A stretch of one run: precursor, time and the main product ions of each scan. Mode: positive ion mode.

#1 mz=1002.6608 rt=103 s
184.0727, 16.7
185.0762, 8.1
186.0774, 5.6
480.3362, 11.0
496.3391, 19.7
497.3409, 3.0
498.3445, 100.0
510.3572, 2.2
518.3232, 9.0
522.3556, 4.0
523.3579, 4.4
991.6716, 46.3
992.6768, 14.0
1002.6595, 10.7

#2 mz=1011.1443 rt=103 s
104.1081, 3.6
496.3373, 23.3
497.3436, 3.0
510.3573, 4.5
518.3209, 9.2
523.3522, 4.7
544.3337, 3.4
926.5212, 7.6
991.6766, 44.5
992.6713, 14.3
1002.6572, 100.0
1003.1600, 95.2
1003.7000, 3.1
1011.1520, 49.0

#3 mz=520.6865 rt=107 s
104.1071, 8.2
124.9989, 3.0
184.0725, 54.6
239.1466, 3.3
407.3352, 4.8
424.3620, 7.0
426.3566, 100.0
459.2444, 3.2
461.2513, 10.1
485.2632, 2.7
496.3383, 7.1
502.3275, 10.2
504.3443, 2.6
518.3193, 7.0

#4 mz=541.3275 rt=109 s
104.1079, 8.8
184.0729, 17.6
185.0753, 6.0
186.0783, 5.0
339.2864, 3.1
475.2122, 5.9
501.2302, 2.2
504.2724, 2.2
504.3430, 14.4
505.3478, 3.3
507.3509, 8.6
510.3546, 25.9
525.3628, 100.0
541.3310, 4.0

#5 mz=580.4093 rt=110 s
184.0728, 14.2
504.3432, 5.0
522.3559, 100.0
572.3708, 14.5
580.4086, 9.0

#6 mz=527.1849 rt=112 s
104.1074, 4.0
133.0834, 2.6
184.0716, 5.0
327.2010, 2.9
339.2864, 4.1
363.2841, 3.3
445.2666, 17.8
461.2579, 3.4
461.2827, 3.0
468.2878, 18.1
504.3430, 100.0
504.4035, 2.3
510.3654, 6.3

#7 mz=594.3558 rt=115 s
104.1073, 1.4
146.9816, 2.1
184.0729, 14.7
327.2904, 4.7
473.2644, 32.1
532.3366, 56.1
532.3958, 1.5
535.2816, 23.5
594.3630, 100.0

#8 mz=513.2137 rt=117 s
165.0313, 2.9
183.0411, 4.0
184.0731, 7.9
185.0757, 4.9
186.0767, 5.4
229.0022, 10.2
379.1068, 3.2
435.1700, 35.7
457.1513, 100.0
491.2314, 3.7
495.3505, 5.3
513.2142, 33.6

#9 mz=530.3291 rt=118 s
184.0714, 3.2
358.3095, 3.2
389.3057, 24.1
435.1685, 4.6
457.1517, 83.0
485.2952, 2.8
495.3562, 8.1
512.3098, 12.6
512.3633, 5.9
513.2125, 28.3
513.3630, 70.3
513.4172, 4.2
528.3642, 4.1
530.3232, 100.0

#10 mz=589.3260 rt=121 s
59.0622, 5.6
133.0854, 6.3
177.1111, 5.1
283.1751, 3.2
327.2010, 51.4
509.4034, 10.0
526.4313, 100.0
589.3248, 39.3

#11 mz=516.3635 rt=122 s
457.2900, 17.7
487.3593, 100.0
516.3625, 41.5

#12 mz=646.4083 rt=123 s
119.0845, 1.9
133.0640, 1.3
184.0729, 37.5
263.1272, 3.6
397.1991, 2.3
411.1817, 1.3
489.2359, 4.3
530.3590, 7.5
531.2709, 28.7
548.3085, 15.3
548.3689, 57.3
586.3187, 1.3
646.4059, 100.0

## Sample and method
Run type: pooled QC
Title: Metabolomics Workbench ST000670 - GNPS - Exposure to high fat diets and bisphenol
